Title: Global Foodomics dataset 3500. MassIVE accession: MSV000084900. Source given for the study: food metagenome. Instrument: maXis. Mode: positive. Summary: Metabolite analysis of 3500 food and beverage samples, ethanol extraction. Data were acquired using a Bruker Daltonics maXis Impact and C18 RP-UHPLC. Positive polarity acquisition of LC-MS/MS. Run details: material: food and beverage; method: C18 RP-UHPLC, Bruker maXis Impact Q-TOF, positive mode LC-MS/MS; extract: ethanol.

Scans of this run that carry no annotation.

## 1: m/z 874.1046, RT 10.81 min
strong (>30%): 874.1064
medium (5-30%): 872.5797
weak (<5%): 117.0923 190.9037 389.2490 505.3353 622.4268 679.4589 737.5181

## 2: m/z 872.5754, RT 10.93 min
strong (>30%): 872.5765
medium (5-30%): 870.1006
weak (<5%): 87.0446 157.1281 417.2431 475.2853 476.2870 533.3243 534.3270 591.3641 649.4222 707.4531 766.5118 870.6041

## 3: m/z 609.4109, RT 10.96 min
strong (>30%): 609.4094
medium (5-30%): 280.2607 607.5236
weak (<5%): 438.3078 447.2985

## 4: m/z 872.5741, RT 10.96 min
strong (>30%): 872.5754
weak (<5%): 87.0431 99.0789 157.1227 200.1189 417.2462 533.3269 591.3610 649.4069 707.4595 765.4923 823.5453 849.5673 870.6025

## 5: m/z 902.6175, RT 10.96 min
strong (>30%): 902.6226
medium (5-30%): 621.4159
weak (<5%): 117.0875 175.1347 186.1254 447.2911 448.3002 563.3806 564.3765 679.4622 737.5244 738.4966 795.5482 900.1365

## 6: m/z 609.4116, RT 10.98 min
strong (>30%): 609.4116
medium (5-30%): 438.2903 447.2923
weak (<5%): 313.2048

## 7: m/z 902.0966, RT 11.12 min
strong (>30%): 902.0979
medium (5-30%): 200.1226
weak (<5%): 87.0434 258.1572 417.2496 475.2915 533.3340 591.3654 649.4136 707.4591 765.5037 823.5372 899.1172 899.6254

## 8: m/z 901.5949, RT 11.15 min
strong (>30%): 901.5973
weak (<5%): 87.0448 200.1241 206.1375 417.2436 475.2878 533.3262 591.3783 649.4155 708.4454 765.5005 766.5004 899.1185 899.6201

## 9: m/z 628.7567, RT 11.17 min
strong (>30%): 628.7585
medium (5-30%): 505.3368
weak (<5%): 438.2787 438.7931 447.2905 467.3071 622.4153

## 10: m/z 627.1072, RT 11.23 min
strong (>30%): 624.0316
medium (5-30%): 371.2403 380.2511 389.2507 447.2921 505.3413 563.3727 624.3814 625.0305 625.3879

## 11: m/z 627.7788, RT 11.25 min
strong (>30%): 313.1994 380.2424 380.7543 389.2491 409.2653 447.2928 563.3754 621.4140 624.0430 624.3724 625.0311 625.3022 625.3846

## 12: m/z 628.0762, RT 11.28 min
strong (>30%): 628.0738
medium (5-30%): 389.2535 409.2700 438.2918 447.2981 467.3087 563.3871 625.3977

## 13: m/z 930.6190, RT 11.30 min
strong (>30%): 930.6163
medium (5-30%): 533.3283 707.4514 928.1385
weak (<5%): 87.0442 200.1215 258.1613 417.2486 475.2928 591.3749 649.4041 765.4941 823.5414 928.6474

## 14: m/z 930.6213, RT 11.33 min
strong (>30%): 930.6163
medium (5-30%): 707.4443
weak (<5%): 87.0448 200.1225 359.2116 417.2451 475.2879 533.3273 591.3715 649.4297 823.5452 843.5587 928.1310 928.6414

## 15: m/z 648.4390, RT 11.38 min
strong (>30%): 648.4426
weak (<5%): 447.2979

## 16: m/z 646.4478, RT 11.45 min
strong (>30%): 117.0929 389.2508 409.2775 417.2459 438.3014 438.7956 447.2974 452.2770 467.3053 467.8093 563.3736 621.4177 632.0878 632.4182

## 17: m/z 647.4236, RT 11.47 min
strong (>30%): 647.4244
medium (5-30%): 186.1238 313.1990 389.2424 409.2653 447.2894 505.3344
weak (<5%): 135.0038 176.0655 177.1144 342.7263 371.2443 380.2405 475.2935

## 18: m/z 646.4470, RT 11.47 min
strong (>30%): 157.1034 175.1312 313.1984 351.2274 380.2457 438.2836 447.2899 452.2921 525.3567 554.3649 621.4179 632.0764 632.4183 632.7483

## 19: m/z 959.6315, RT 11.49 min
strong (>30%): 959.6397
medium (5-30%): 591.3725 649.4144
weak (<5%): 99.0822 115.0771 417.2393 475.2870 533.3462 592.3809 707.4562 765.5024 823.5394 853.5914 957.1495

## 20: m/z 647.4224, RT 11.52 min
strong (>30%): 647.4234
medium (5-30%): 380.2424 389.2565 409.2700 505.3249 621.4169 632.4169 632.7564
weak (<5%): 135.0020 176.0663 331.2162 359.2034 438.2980 539.3436

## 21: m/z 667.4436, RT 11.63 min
strong (>30%): 667.4437
medium (5-30%): 176.0663 651.4375
weak (<5%): 162.0530 371.1525 409.2578 438.7874 510.3195 649.4156

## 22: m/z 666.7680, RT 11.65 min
strong (>30%): 666.7715
medium (5-30%): 591.3734 651.4257
weak (<5%): 132.9852 158.9666 423.2649 533.3371 621.4130 649.4165 651.7657

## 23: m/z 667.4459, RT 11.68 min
strong (>30%): 667.4481
medium (5-30%): 651.7717
weak (<5%): 176.0663 389.2568 417.2386 447.2821 452.2770 475.2792 496.3163 510.3216 621.4297 650.4241 651.4352 652.4321

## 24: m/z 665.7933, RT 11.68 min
strong (>30%): 136.0610 447.2884 563.3866 591.3553 621.3961 651.4361 651.7738 652.1030 663.4566
medium (5-30%): 448.2962 533.3201 539.3553 632.0756 636.7657

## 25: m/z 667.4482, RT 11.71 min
strong (>30%): 667.4474
weak (<5%): 176.0672 409.2631 423.2629 438.2850 447.2893 475.2888 505.3267 525.3484 533.3301 563.3756 651.4366 651.7614 652.1044

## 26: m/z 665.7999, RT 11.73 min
strong (>30%): 117.0896 135.0037 136.0609 186.1246 438.2885 447.2948 452.2845 481.3155 496.8389 510.8206 533.3239 649.4165 651.4342 651.7574

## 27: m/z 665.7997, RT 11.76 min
strong (>30%): 117.0920 135.0021 351.2232 409.2680 447.2943 467.3067 496.3316 533.3209 621.4233 649.4144 652.7792

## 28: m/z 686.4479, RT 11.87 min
strong (>30%): 686.4518
medium (5-30%): 176.0646 671.1191
weak (<5%): 132.9818 135.0021 475.2950 667.7806 670.7750 683.4300

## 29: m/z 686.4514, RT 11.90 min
strong (>30%): 686.4500
medium (5-30%): 670.7753 671.1169 683.4539
weak (<5%): 134.9986 176.0671 226.9560 229.1435 394.2435 533.3326 568.3631 649.4078 667.4650

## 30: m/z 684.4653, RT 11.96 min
strong (>30%): 87.0442 135.0022 176.0676 365.2301 423.2592 452.2810 475.2858 510.3370 525.3483 533.3286 559.5151 596.8974 670.7820 671.1143
